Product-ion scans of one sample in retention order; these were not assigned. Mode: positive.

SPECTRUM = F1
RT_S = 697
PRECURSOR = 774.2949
739.0093, int 999
511.3388, int 795
771.4962, int 758
496.3258, int 696
641.4355, int 685
482.3142, int 670
554.3748, int 658
186.1225, int 655
540.3557, int 621
605.4075, int 618
467.8134, int 614
525.3524, int 599
569.3775, int 592
497.3286, int 581
738.7613, int 577
453.2915, int 566
771.2697, int 566
656.9416, int 559
738.5056, int 522
482.8117, int 473
739.2596, int 466
772.5101, int 466
656.4460, int 455
447.2901, int 451
603.5258, int 444
728.4952, int 440
473.9821, int 429
583.3915, int 429
$$$$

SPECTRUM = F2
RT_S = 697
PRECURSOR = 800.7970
800.7985, int 999
797.5388, int 108
764.2696, int 103
649.4239, int 83
797.2943, int 83
797.0563, int 70
157.1225, int 61
498.6581, int 61
764.7677, int 61
195.1520, int 59
195.0053, int 58
583.8937, int 57
714.4866, int 51
175.1347, int 50
409.2687, int 50
670.9606, int 47
117.0923, int 46
438.2895, int 45
459.9645, int 45
641.9310, int 45
371.2386, int 44
431.2827, int 44
764.5223, int 44
766.0223, int 44
786.2944, int 44
389.2506, int 43
460.2998, int 41
496.3292, int 40
$$$$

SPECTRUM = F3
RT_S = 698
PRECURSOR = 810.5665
808.5776, int 999
184.0733, int 774
749.5146, int 647
625.5181, int 543
146.9827, int 541
750.5129, int 512
438.2863, int 456
583.8928, int 449
603.5383, int 449
175.1347, int 417
555.3574, int 383
729.4901, int 364
583.4001, int 352
775.2846, int 349
467.2977, int 322
371.2423, int 320
642.4265, int 306
699.4838, int 301
808.0479, int 296
496.3291, int 293
233.1774, int 291
604.5350, int 284
493.9901, int 281
613.9039, int 281
377.9080, int 274
612.4173, int 264
808.3033, int 260
613.4086, int 250
$$$$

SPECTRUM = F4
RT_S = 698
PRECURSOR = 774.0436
738.7637, int 999
583.3913, int 833
511.3313, int 823
771.6280, int 823
525.3571, int 813
685.4642, int 799
753.2758, int 742
435.2850, int 733
467.3190, int 733
438.2890, int 713
540.3503, int 713
641.9336, int 704
431.2810, int 666
195.0039, int 657
739.0085, int 652
554.3686, int 647
186.1240, int 628
542.0237, int 628
641.4351, int 628
771.4979, int 628
522.6938, int 604
612.4060, int 594
771.0219, int 585
409.2629, int 580
496.3273, int 580
634.9334, int 580
117.0884, int 576
612.9141, int 576
$$$$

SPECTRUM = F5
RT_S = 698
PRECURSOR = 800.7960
800.7954, int 999
797.5405, int 118
195.0020, int 84
438.7844, int 81
764.7765, int 81
764.0245, int 76
108.0858, int 74
117.0890, int 72
612.9161, int 71
165.1015, int 67
175.1298, int 67
764.2732, int 63
525.8484, int 57
620.3969, int 57
532.0179, int 56
737.4948, int 54
764.5399, int 53
699.4770, int 52
547.3627, int 49
797.2872, int 48
798.6409, int 48
99.0788, int 47
438.2837, int 47
467.3091, int 46
186.1210, int 46
797.0403, int 45
87.0476, int 45
479.3120, int 45
$$$$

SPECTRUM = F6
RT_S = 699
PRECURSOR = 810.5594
625.5167, int 999
749.5095, int 994
808.5734, int 960
146.9818, int 868
184.0739, int 725
807.5430, int 453
551.3707, int 423
175.1331, int 407
467.3105, int 405
808.2969, int 392
455.2951, int 356
494.3304, int 356
750.5038, int 356
473.9805, int 338
808.0496, int 338
584.3909, int 336
186.1255, int 325
474.9824, int 320
775.7900, int 320
469.3029, int 318
435.9451, int 305
438.2870, int 300
474.3133, int 292
555.3600, int 287
701.4754, int 287
775.5303, int 277
554.3740, int 274
603.5356, int 274
$$$$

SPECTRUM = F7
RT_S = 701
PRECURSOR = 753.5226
753.5181, int 999
148.9975, int 455
751.5279, int 378
750.0115, int 257
749.7690, int 218
625.5207, int 205
750.2631, int 197
409.2660, int 162
738.5098, int 137
738.7583, int 136
603.5353, int 133
554.3689, int 132
739.2656, int 132
739.0049, int 127
626.5195, int 122
750.5024, int 119
641.4272, int 117
612.4077, int 105
525.3457, int 104
186.1280, int 102
108.0864, int 91
371.2452, int 91
496.3284, int 89
473.9828, int 88
604.5478, int 86
467.3080, int 85
583.3918, int 85
233.1746, int 84
$$$$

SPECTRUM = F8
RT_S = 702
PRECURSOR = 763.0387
184.0738, int 999
467.3069, int 562
554.3721, int 474
431.2793, int 462
438.2885, int 440
576.3876, int 409
760.7623, int 378
583.8916, int 364
612.4120, int 356
612.9144, int 344
723.4881, int 334
634.4216, int 332
117.0906, int 330
380.2477, int 326
663.4405, int 324
737.4991, int 324
450.2974, int 320
447.2906, int 319
525.3456, int 317
547.3643, int 315
108.0860, int 301
508.3361, int 283
532.0294, int 283
493.6604, int 268
505.3346, int 266
721.9891, int 256
186.1251, int 254
728.4950, int 254
$$$$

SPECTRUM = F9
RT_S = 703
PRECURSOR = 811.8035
811.8055, int 999
184.0738, int 126
808.5833, int 100
467.3108, int 70
775.5317, int 68
670.4530, int 66
146.9801, int 64
749.5126, int 62
497.3273, int 57
809.5837, int 55
671.4568, int 53
496.3349, int 52
493.9888, int 51
554.3729, int 48
808.0508, int 46
493.6592, int 46
99.0818, int 44
438.2863, int 43
397.2607, int 43
728.4854, int 42
215.1439, int 40
700.4763, int 39
641.9395, int 39
625.5240, int 39
613.9000, int 39
467.8087, int 38
496.8293, int 36
474.3142, int 34
$$$$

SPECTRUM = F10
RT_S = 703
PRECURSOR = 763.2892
409.2663, int 999
184.0742, int 953
438.2898, int 916
547.3601, int 778
663.4468, int 728
496.3364, int 701
554.3741, int 678
576.3818, int 675
583.3845, int 642
525.3463, int 635
460.3049, int 582
467.8105, int 576
467.3039, int 559
728.4991, int 496
435.2830, int 486
496.8360, int 466
641.9553, int 460
699.9768, int 447
525.8622, int 443
721.4826, int 443
489.3224, int 440
554.8866, int 440
454.9643, int 433
750.5281, int 420
447.2948, int 417
760.2646, int 410
389.2455, int 407
641.4350, int 407
$$$$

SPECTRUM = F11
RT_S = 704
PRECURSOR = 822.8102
822.8120, int 999
467.3095, int 75
612.4224, int 67
641.9374, int 66
583.3854, int 61
438.2990, int 48
670.9598, int 47
693.9562, int 47
547.3656, int 46
554.8712, int 46
812.0674, int 46
517.3448, int 43
641.4312, int 40
759.0241, int 39
795.5350, int 38
525.8505, int 38
586.7167, int 37
722.9752, int 36
786.8046, int 35
819.5944, int 33
371.2423, int 33
670.4533, int 33
512.6705, int 33
757.5003, int 32
467.8134, int 31
605.3988, int 31
115.0758, int 31
812.3005, int 30
$$$$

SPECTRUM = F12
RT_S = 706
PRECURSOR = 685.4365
685.4363, int 999
$$$$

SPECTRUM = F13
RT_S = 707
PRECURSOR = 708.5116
551.3290, int 999
607.3918, int 976
663.4536, int 907
495.2657, int 668
664.4579, int 547
608.3957, int 490
552.3326, int 371
496.2696, int 194
439.2036, int 114
665.4569, int 90
609.3894, int 76
553.3322, int 69
$$$$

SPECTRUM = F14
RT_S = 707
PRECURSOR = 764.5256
764.5239, int 999
101.0717, int 916
612.4098, int 58
663.4514, int 55
409.2722, int 55
102.0740, int 50
583.3965, int 50
380.2463, int 45
467.3067, int 45
641.4404, int 38
670.4539, int 38
430.9473, int 37
547.8718, int 37
$$$$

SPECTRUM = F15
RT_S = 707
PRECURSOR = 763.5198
101.0713, int 999
438.2885, int 84
496.3286, int 77
547.3587, int 75
525.3516, int 69
612.9137, int 69
175.1319, int 62
583.3912, int 60
489.3171, int 59
184.0700, int 57
721.4877, int 55
467.3050, int 55
641.9225, int 50
699.4721, int 49
402.7611, int 48
102.0735, int 47
233.1767, int 46
576.3818, int 44
449.9662, int 44
409.2611, int 41
186.1235, int 41
612.4175, int 40
$$$$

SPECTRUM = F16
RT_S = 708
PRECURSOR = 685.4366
685.4360, int 999
683.4564, int 6
$$$$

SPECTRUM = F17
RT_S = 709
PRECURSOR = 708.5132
551.3284, int 999
607.3911, int 967
663.4532, int 839
495.2670, int 681
664.4586, int 455
608.3967, int 430
552.3323, int 384
496.2720, int 286
439.2014, int 128
609.3986, int 97
665.4624, int 95
553.3364, int 50
497.2753, int 45
708.5094, int 45
705.7979, int 42
$$$$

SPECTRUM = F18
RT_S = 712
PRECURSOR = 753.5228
753.5195, int 999
751.5229, int 281
148.9981, int 227
739.0032, int 156
750.0137, int 156
738.7589, int 142
750.2609, int 141
525.3528, int 134
467.3106, int 126
175.1305, int 126
612.9166, int 124
625.5194, int 120
117.0940, int 114
641.4343, int 112
738.4987, int 105
186.1234, int 104
583.3956, int 93
409.2694, int 92
525.8513, int 83
505.3290, int 82
554.3690, int 80
612.4172, int 80
603.5367, int 80
728.5087, int 78
739.2646, int 76
750.5145, int 74
626.5226, int 73
157.1016, int 71
$$$$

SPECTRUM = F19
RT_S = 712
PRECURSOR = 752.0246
749.7658, int 999
749.5095, int 799
750.0139, int 757
148.9962, int 705
750.2632, int 643
739.0117, int 505
525.3519, int 463
738.7437, int 438
496.3258, int 432
603.5352, int 430
554.8773, int 352
739.2594, int 343
467.3018, int 335
750.5187, int 323
750.1742, int 321
447.2944, int 289
625.5153, int 283
738.4982, int 279
612.9164, int 275
612.4149, int 258
454.9654, int 252
429.2811, int 248
313.2008, int 244
583.3884, int 242
215.1474, int 238
699.9655, int 236
409.2722, int 234
554.3685, int 234
$$$$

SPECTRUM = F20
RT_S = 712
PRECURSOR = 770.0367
395.2536, int 999
493.3322, int 947
117.0916, int 799
483.9837, int 786
525.3528, int 699
612.9131, int 634
714.9792, int 621
175.1333, int 617
435.2805, int 617
767.5267, int 617
483.3061, int 595
670.4510, int 573
656.4297, int 556
503.3228, int 552
754.0269, int 552
685.4529, int 539
522.6830, int 534
554.3795, int 530
768.5154, int 530
424.2776, int 525
612.4102, int 517
453.2958, int 513
380.2471, int 500
583.8915, int 495
467.8031, int 491
738.7552, int 478
409.2676, int 456
583.3947, int 456
$$$$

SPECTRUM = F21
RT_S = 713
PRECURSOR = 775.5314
775.5311, int 999
773.5077, int 146
496.3286, int 51
409.7688, int 50
738.7553, int 49
554.3640, int 48
424.2730, int 47
431.2847, int 44
525.3511, int 44
117.0891, int 43
380.2391, int 40
627.4243, int 36
743.4995, int 36
438.2895, int 35
656.4315, int 35
612.4099, int 33
483.9770, int 31
467.3004, int 31
512.6830, int 29
157.1040, int 28
772.5218, int 28
464.9742, int 28
773.4486, int 28
714.9968, int 27
728.4988, int 27
175.1315, int 26
409.2665, int 26
583.3873, int 26
$$$$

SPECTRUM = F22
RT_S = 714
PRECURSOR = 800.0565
612.4263, int 999
525.3490, int 982
797.7924, int 829
764.0360, int 813
699.4716, int 779
489.3222, int 745
533.3490, int 728
583.8987, int 728
87.0457, int 694
796.7919, int 694
797.5400, int 694
797.2802, int 677
641.4373, int 666
797.6610, int 626
797.0447, int 615
496.3314, int 604
525.8472, int 604
247.8317, int 593
532.3578, int 593
233.1753, int 576
620.4030, int 576
401.9192, int 559
467.3216, int 559
518.3369, int 553
764.2830, int 542
380.2494, int 536
728.5038, int 536
797.4468, int 531
$$$$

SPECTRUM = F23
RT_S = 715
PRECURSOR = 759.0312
184.0728, int 999
738.7507, int 965
738.9977, int 909
496.3311, int 835
380.2468, int 817
739.2527, int 767
489.3242, int 748
583.3885, int 718
757.4996, int 718
469.3076, int 711
739.5086, int 665
467.3121, int 656
554.8731, int 650
438.2848, int 628
409.2640, int 619
554.3660, int 619
738.5056, int 619
583.8949, int 612
641.9392, int 612
641.4328, int 594
670.4525, int 560
449.9675, int 547
525.3442, int 541
546.6958, int 519
605.4033, int 514
186.1273, int 501
460.3032, int 501
547.3789, int 498
$$$$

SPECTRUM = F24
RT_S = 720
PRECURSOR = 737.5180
496.3311, int 999
525.3519, int 952
583.3962, int 819
380.2511, int 650
438.2878, int 648
612.9136, int 615
554.3720, int 607
525.8514, int 595
467.3130, int 588
447.2907, int 550
473.9858, int 519
735.4744, int 474
699.9723, int 468
583.8962, int 462
641.9333, int 435
737.5139, int 427
641.4377, int 411
699.4823, int 405
435.2868, int 402
371.2422, int 384
612.4205, int 366
175.1337, int 351
409.2699, int 343
670.4630, int 337
496.8280, int 325
554.8775, int 317
467.8119, int 313
454.9588, int 309
$$$$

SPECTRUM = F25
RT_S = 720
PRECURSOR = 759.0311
738.7583, int 999
554.3686, int 891
184.0733, int 871
431.2857, int 856
525.3550, int 745
757.5051, int 722
634.4257, int 717
496.8336, int 699
469.3099, int 697
489.3154, int 692
117.0919, int 602
508.0025, int 597
547.3635, int 589
756.5021, int 587
375.2359, int 581
435.2868, int 577
663.4490, int 533
739.0076, int 522
738.5153, int 515
449.9601, int 494
454.9663, int 448
389.2575, int 446
402.2573, int 446
583.3901, int 435
576.3830, int 412
409.2683, int 400
493.6591, int 392
612.4076, int 389
$$$$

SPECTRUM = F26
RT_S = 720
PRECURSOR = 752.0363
750.0168, int 999
148.9979, int 898
750.5069, int 727
749.7576, int 708
496.3294, int 649
738.7570, int 610
749.5079, int 563
583.3880, int 561
625.5195, int 500
554.3703, int 489
739.0143, int 473
641.4409, int 434
612.4105, int 416
699.4742, int 397
525.3505, int 379
750.2576, int 366
612.9060, int 348
380.2465, int 334
738.5063, int 325
496.8352, int 321
467.3123, int 313
206.1406, int 307
438.7849, int 305
351.2203, int 291
115.0767, int 281
409.7677, int 281
739.2632, int 268
583.8973, int 266
$$$$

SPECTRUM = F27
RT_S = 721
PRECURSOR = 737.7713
525.3541, int 999
409.2679, int 776
554.3698, int 760
467.3029, int 592
583.8893, int 548
438.2871, int 533
496.8348, int 533
641.4352, int 533
467.8087, int 526
496.3263, int 475
525.8495, int 469
380.2480, int 466
612.9146, int 455
583.3907, int 451
487.3232, int 433
670.9550, int 431
641.9346, int 416
735.4845, int 400
380.7512, int 391
612.4185, int 387
493.6676, int 369
389.2540, int 360
474.3145, int 354
438.7859, int 347
699.9860, int 345
117.0899, int 343
415.9391, int 340
728.5101, int 336
$$$$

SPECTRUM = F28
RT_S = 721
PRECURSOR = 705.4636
705.4641, int 999
607.3976, int 152
663.4511, int 87
551.3334, int 73
495.2605, int 62
$$$$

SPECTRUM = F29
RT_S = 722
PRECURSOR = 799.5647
797.2958, int 999
797.5447, int 976
796.5479, int 942
612.4099, int 604
787.0386, int 570
380.2446, int 528
467.3050, int 494
797.0375, int 479
679.4630, int 460
796.7932, int 456
409.7611, int 452
215.1449, int 441
496.3251, int 437
108.0837, int 429
764.5283, int 429
87.0450, int 410
447.2890, int 410
166.1270, int 406
764.0214, int 399
460.2984, int 395
605.9080, int 391
584.3958, int 384
764.7843, int 380
798.0446, int 376
641.4337, int 361
663.9478, int 357
489.3181, int 350
641.9506, int 350
$$$$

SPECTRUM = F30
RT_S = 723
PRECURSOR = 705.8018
705.7984, int 999
690.1299, int 141
551.3311, int 132
663.4537, int 95
690.4648, int 93
607.3893, int 86
533.3291, int 81
495.2718, int 78
475.2853, int 73
591.3688, int 56
452.2849, int 47
200.1219, int 46
$$$$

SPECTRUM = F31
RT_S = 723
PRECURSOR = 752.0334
148.9977, int 999
749.5124, int 522
554.3699, int 450
749.7619, int 405
625.5207, int 376
467.3090, int 358
750.0150, int 342
409.2671, int 323
738.5049, int 317
473.9758, int 295
738.7646, int 287
583.8976, int 283
438.2912, int 260
739.0033, int 238
525.3453, int 228
612.9159, int 217
467.8109, int 211
447.2915, int 200
612.4034, int 200
750.5079, int 195
117.0903, int 194
603.5420, int 192
670.4554, int 179
750.2635, int 179
496.3322, int 178
641.4354, int 175
748.4991, int 174
438.7877, int 169
$$$$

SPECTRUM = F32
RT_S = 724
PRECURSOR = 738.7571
738.7560, int 999
409.2654, int 57
493.3300, int 57
438.2869, int 56
583.3917, int 55
525.3522, int 53
612.4179, int 52
496.3352, int 51
467.3158, int 50
554.3741, int 49
583.8945, int 44
679.4622, int 41
641.9334, int 41
670.4531, int 37
554.8762, int 37
454.9668, int 37
699.4761, int 33
525.8521, int 33
438.7921, int 33
396.9317, int 27
429.2827, int 26
473.9759, int 26
612.9137, int 26
157.1260, int 25
186.1238, int 24
351.2305, int 24
380.2483, int 24
447.2950, int 24
$$$$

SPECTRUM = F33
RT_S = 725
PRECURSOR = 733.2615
583.3865, int 999
409.2661, int 947
438.2871, int 914
641.4343, int 887
554.3689, int 835
467.8068, int 786
730.2838, int 729
496.3315, int 692
525.3524, int 659
612.9275, int 622
467.3072, int 619
612.4172, int 577
117.0907, int 553
512.6689, int 546
730.5022, int 540
473.9839, int 522
435.2853, int 516
730.0824, int 516
377.2471, int 504
409.7640, int 489
396.9263, int 486
670.4630, int 477
438.7831, int 461
474.3199, int 461
273.1897, int 446
108.0881, int 434
493.3313, int 428
583.9070, int 416
$$$$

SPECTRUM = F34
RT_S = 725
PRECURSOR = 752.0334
148.9976, int 999
625.5184, int 959
438.2890, int 858
749.5173, int 849
739.0108, int 837
738.7571, int 761
749.7689, int 721
750.0079, int 718
496.3276, int 699
750.2646, int 687
525.3519, int 614
670.4467, int 608
641.4348, int 596
467.3062, int 568
409.2586, int 531
612.4052, int 516
429.2807, int 504
626.5190, int 486
750.5128, int 483
380.2422, int 477
728.9931, int 467
737.4971, int 467
583.3952, int 431
739.2580, int 431
583.8878, int 428
738.4943, int 415
505.3325, int 409
554.3679, int 397
$$$$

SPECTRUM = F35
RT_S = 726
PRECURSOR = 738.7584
738.7582, int 999
438.2904, int 77
641.4373, int 72
583.3921, int 71
525.3510, int 69
554.3709, int 53
447.2943, int 49
409.2642, int 46
496.3306, int 45
554.8710, int 42
612.4097, int 37
351.2274, int 37
496.8265, int 37
467.3041, int 36
380.2460, int 35
389.2556, int 34
438.7946, int 30
415.9384, int 30
467.8076, int 30
670.4581, int 28
670.9662, int 28
525.8541, int 28
380.7438, int 27
641.9340, int 26
728.4948, int 26
603.4089, int 25
313.1988, int 24
435.2879, int 24
$$$$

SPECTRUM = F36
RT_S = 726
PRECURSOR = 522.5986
522.5981, int 999
270.3116, int 36
$$$$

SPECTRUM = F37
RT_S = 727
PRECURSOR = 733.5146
467.3077, int 999
496.3280, int 918
438.2864, int 799
409.2643, int 766
525.3516, int 707
380.2481, int 586
351.2233, int 546
670.4575, int 544
474.3137, int 537
493.6548, int 497
554.3754, int 497
415.9460, int 465
447.3000, int 462
730.4957, int 462
699.4732, int 445
730.2915, int 430
641.4270, int 428
699.9769, int 418
512.6686, int 415
454.9716, int 413
108.0880, int 410
525.8477, int 398
513.0084, int 396
416.2732, int 381
583.8976, int 381
409.7773, int 363
487.3230, int 346
435.2820, int 344
$$$$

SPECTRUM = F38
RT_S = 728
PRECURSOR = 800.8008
800.7972, int 999
764.2641, int 73
764.5209, int 59
498.9973, int 42
764.0218, int 41
641.4343, int 41
554.3759, int 41
525.3422, int 40
797.5436, int 36
649.4374, int 33
620.4102, int 32
233.1756, int 32
409.2701, int 32
576.0568, int 31
765.0264, int 31
438.7935, int 29
591.3847, int 28
765.5073, int 28
440.9479, int 27
612.4066, int 27
797.0418, int 27
670.4510, int 27
177.1192, int 26
562.3714, int 26
714.9933, int 25
641.9327, int 25
504.3187, int 25
671.4575, int 24
$$$$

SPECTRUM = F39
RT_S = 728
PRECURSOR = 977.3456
977.3472, int 999
496.8326, int 81
612.9089, int 76
525.3445, int 66
583.3914, int 64
670.9586, int 61
670.4449, int 55
554.3717, int 49
795.5524, int 44
438.2908, int 43
496.3321, int 43
969.6698, int 42
525.8515, int 41
186.1236, int 40
612.4171, int 37
175.1358, int 34
873.6168, int 33
973.6700, int 33
737.4953, int 31
729.5199, int 30
467.8291, int 29
$$$$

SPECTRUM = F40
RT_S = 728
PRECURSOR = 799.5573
797.0436, int 999
764.2749, int 636
402.2567, int 626
554.3743, int 547
764.5140, int 534
786.5325, int 508
641.4263, int 475
467.3054, int 452
794.5305, int 442
496.3306, int 400
679.4630, int 393
417.2658, int 390
503.3348, int 377
562.3796, int 373
797.3027, int 341
117.0929, int 337
186.1230, int 337
707.9681, int 337
796.7797, int 334
764.0173, int 328
537.3627, int 311
460.2948, int 308
446.2808, int 305
786.0372, int 305
796.5349, int 305
489.3305, int 298
525.3496, int 298
797.5317, int 298
$$$$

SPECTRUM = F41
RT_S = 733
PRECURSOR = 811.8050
811.8037, int 999
808.5609, int 62
749.5033, int 53
184.0741, int 53
809.5701, int 41
800.5479, int 40
554.3809, int 39
431.2795, int 38
750.5228, int 36
641.4344, int 34
671.9410, int 33
497.3196, int 31
583.3905, int 31
808.0392, int 31
493.9910, int 31
146.9829, int 30
758.5243, int 30
513.3323, int 29
117.0891, int 28
555.3667, int 27
729.5074, int 26
787.5425, int 25
467.3115, int 25
625.5169, int 25
603.5331, int 25
526.3459, int 24
612.4119, int 24
474.3113, int 24
$$$$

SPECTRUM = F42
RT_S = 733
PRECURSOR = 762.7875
760.2722, int 999
489.3230, int 681
496.3316, int 673
184.0755, int 667
760.5162, int 614
525.3578, int 585
402.2589, int 576
467.3072, int 573
634.9345, int 573
435.2899, int 570
699.4701, int 546
186.1265, int 543
493.6583, int 514
449.9625, int 502
430.9504, int 494
679.4578, int 494
488.6576, int 470
454.9666, int 461
460.2985, int 435
758.0214, int 429
605.4077, int 426
554.8687, int 417
508.3360, int 402
402.7660, int 400
554.3784, int 397
760.7942, int 397
583.8874, int 388
547.3652, int 364
$$$$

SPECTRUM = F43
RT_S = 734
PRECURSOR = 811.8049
811.8038, int 999
808.5850, int 78
146.9814, int 54
184.0744, int 53
809.5768, int 46
410.2545, int 42
117.0922, int 35
671.4418, int 34
467.3083, int 33
474.9794, int 32
554.3735, int 31
554.8685, int 30
438.2876, int 30
625.5093, int 28
749.5037, int 28
415.9389, int 26
525.3438, int 26
571.7167, int 25
700.4618, int 25
497.3232, int 24
547.3627, int 24
233.1777, int 24
342.2185, int 24
808.5351, int 23
699.9791, int 23
729.4932, int 23
641.4348, int 22
612.4257, int 21
$$$$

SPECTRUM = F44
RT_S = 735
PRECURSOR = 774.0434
753.5193, int 999
771.5074, int 938
771.2835, int 817
753.2768, int 801
738.5032, int 661
583.3847, int 512
467.3109, int 491
554.3657, int 487
754.0220, int 471
453.2926, int 439
627.9286, int 423
739.0114, int 411
117.0931, int 407
598.3949, int 403
540.3656, int 395
496.3385, int 387
525.3519, int 387
569.3712, int 358
540.8599, int 334
482.8119, int 330
380.2504, int 322
771.3839, int 322
576.8961, int 310
772.5140, int 310
438.2837, int 306
$$$$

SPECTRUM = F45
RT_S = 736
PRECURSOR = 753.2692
753.2657, int 999
148.9965, int 103
751.5271, int 89
583.3907, int 73
670.4550, int 65
525.3491, int 62
612.4169, int 57
554.3759, int 56
438.2845, int 54
525.8556, int 53
409.2688, int 51
496.3281, int 50
380.2475, int 46
750.0106, int 44
583.8939, int 40
117.0914, int 37
351.2272, int 37
554.8748, int 37
738.7554, int 35
738.9963, int 35
467.3046, int 34
467.8127, int 34
738.5070, int 33
493.6705, int 32
699.4761, int 32
641.9365, int 31
233.1729, int 30
513.0124, int 29
$$$$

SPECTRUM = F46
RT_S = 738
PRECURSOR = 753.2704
753.2657, int 999
751.5271, int 93
148.9972, int 82
380.2451, int 72
612.4138, int 58
438.2856, int 58
467.3076, int 55
525.3528, int 55
625.5201, int 54
409.2651, int 52
641.4341, int 51
583.3909, int 46
738.5043, int 43
699.4815, int 40
738.9977, int 37
700.4833, int 37
670.4553, int 37
603.5416, int 36
435.2872, int 35
389.2489, int 33
186.1242, int 33
496.3242, int 31
612.9113, int 31
525.8522, int 31
738.7513, int 31
474.3194, int 31
670.9512, int 30
532.0176, int 30
$$$$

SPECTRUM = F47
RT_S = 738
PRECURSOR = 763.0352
760.5174, int 999
489.3201, int 946
184.0743, int 939
576.3809, int 789
583.3918, int 781
467.3160, int 694
605.4083, int 638
760.2632, int 627
496.3280, int 617
431.2778, int 610
508.3386, int 596
525.3502, int 596
402.2595, int 575
605.9059, int 575
233.1727, int 536
634.4270, int 522
460.3043, int 508
634.9347, int 501
612.4201, int 491
699.9758, int 487
186.1225, int 484
409.2697, int 480
474.3220, int 480
750.5009, int 480
670.4404, int 477
692.4716, int 477
724.4817, int 466
728.4994, int 466
$$$$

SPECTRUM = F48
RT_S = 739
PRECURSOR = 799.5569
797.0405, int 999
797.5367, int 876
796.7943, int 752
554.8688, int 641
797.2875, int 635
496.3341, int 511
737.5054, int 511
440.9519, int 478
583.3878, int 478
766.0233, int 468
797.7883, int 461
641.4330, int 431
796.5341, int 424
764.2725, int 418
438.2857, int 411
707.4709, int 391
612.4072, int 384
562.3669, int 378
757.5133, int 378
764.5304, int 371
512.6794, int 368
649.9337, int 361
359.2258, int 358
409.2674, int 354
489.3332, int 351
532.6911, int 348
764.0251, int 348
797.3514, int 348
$$$$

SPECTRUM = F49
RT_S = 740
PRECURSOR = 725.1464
725.1489, int 999
685.4346, int 383
686.4356, int 188
603.5300, int 183
723.4979, int 174
709.4742, int 124
626.5157, int 119
148.9986, int 117
599.5037, int 116
625.5204, int 105
604.5475, int 88
120.9664, int 84
721.4899, int 84
481.3045, int 83
709.8024, int 71
721.8890, int 63
533.3260, int 61
577.5209, int 61
601.5113, int 51
722.4709, int 50
$$$$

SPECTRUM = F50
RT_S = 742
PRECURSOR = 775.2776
775.2770, int 999
773.5139, int 200
738.5028, int 73
764.2719, int 56
738.7400, int 39
771.5502, int 37
583.3983, int 34
525.8545, int 33
739.0068, int 32
496.3344, int 30
373.2488, int 30
764.0170, int 29
685.4415, int 28
467.3127, int 26
612.4089, int 25
395.7555, int 24
525.3448, int 24
772.2653, int 23
$$$$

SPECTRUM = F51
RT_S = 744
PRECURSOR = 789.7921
789.7907, int 999
184.0732, int 541
786.5381, int 175
786.2750, int 104
786.0301, int 94
753.2650, int 86
753.0171, int 70
775.7808, int 67
753.5167, int 66
787.6092, int 61
670.4520, int 58
775.5426, int 52
124.0874, int 52
554.3752, int 52
453.2902, int 49
627.4171, int 48
786.7900, int 43
493.6649, int 43
569.3787, int 41
753.7678, int 40
754.0175, int 40
775.2685, int 40
117.0919, int 39
473.9771, int 37
583.9028, int 37
435.2995, int 37
438.2870, int 37
699.4891, int 35
$$$$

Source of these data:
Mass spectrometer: maXis
Sample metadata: method: C18 RP-UHPLC, positive mode LC-MS/MS, Bruker maXis Impact; run type: blank
Title: GFOP - Food - Plate22 grain complex
Accession: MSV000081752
